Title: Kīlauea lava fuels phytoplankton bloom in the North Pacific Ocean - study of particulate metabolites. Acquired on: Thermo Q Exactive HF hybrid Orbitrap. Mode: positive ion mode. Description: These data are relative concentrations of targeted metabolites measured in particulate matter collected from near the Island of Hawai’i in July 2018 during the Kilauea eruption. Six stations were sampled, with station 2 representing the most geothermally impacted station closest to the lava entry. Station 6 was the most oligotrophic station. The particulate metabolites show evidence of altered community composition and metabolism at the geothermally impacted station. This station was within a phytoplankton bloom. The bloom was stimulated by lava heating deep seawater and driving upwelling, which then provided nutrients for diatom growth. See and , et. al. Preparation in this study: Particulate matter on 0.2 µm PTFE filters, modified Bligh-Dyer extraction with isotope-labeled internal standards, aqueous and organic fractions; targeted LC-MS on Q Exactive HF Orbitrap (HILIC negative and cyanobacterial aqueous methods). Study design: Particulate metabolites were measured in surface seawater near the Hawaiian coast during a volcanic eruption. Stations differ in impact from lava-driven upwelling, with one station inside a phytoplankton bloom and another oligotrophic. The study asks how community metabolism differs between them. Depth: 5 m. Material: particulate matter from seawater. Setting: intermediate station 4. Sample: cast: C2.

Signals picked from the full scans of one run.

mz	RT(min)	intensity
292.7849	16.03	5.5e4
350.7436	16.05	4.2e4
115.0603	16.06	4.6e4
183.0339	16.06	5.6e4
184.0303	16.07	1.9e5
102.1281	16.08	1.7e5
719.0585	16.15	3.9e4
711.0704	16.22	1.6e5
717.0615	16.22	8.6e4
144.9702	16.22	4.5e4
713.0674	16.23	1.8e5
709.0733	16.24	8.6e4
144.9935	16.25	4.5e4
715.0644	16.25	1.5e5
115.0603	16.28	4.3e4
105.0451	16.29	9.1e4
105.0451	16.33	9.1e4
115.0590	16.33	6.2e4
144.9951	16.33	4.4e4
297.9359	16.35	4.2e4
105.0451	16.38	9.1e4
354.9321	16.38	5.8e4
216.0964	16.39	4.9e4
115.5574	16.43	7.8e4
714.0287	16.43	5.3e4
294.7821	16.45	4.1e4
275.8530	16.45	8.4e4
277.8501	16.45	5.0e4
182.0330	16.46	4.3e5
115.0592	16.46	5.6e4
114.5587	16.46	4.4e5
115.0602	16.47	4.8e4
216.0961	16.51	4.4e4
94.5472	16.54	2.1e5
115.0595	16.66	6.0e4
722.0169	16.66	5.4e4
144.9943	16.69	3.8e4
194.0098	16.75	1.4e5
144.9933	16.82	4.2e4
115.0590	16.89	5.2e4
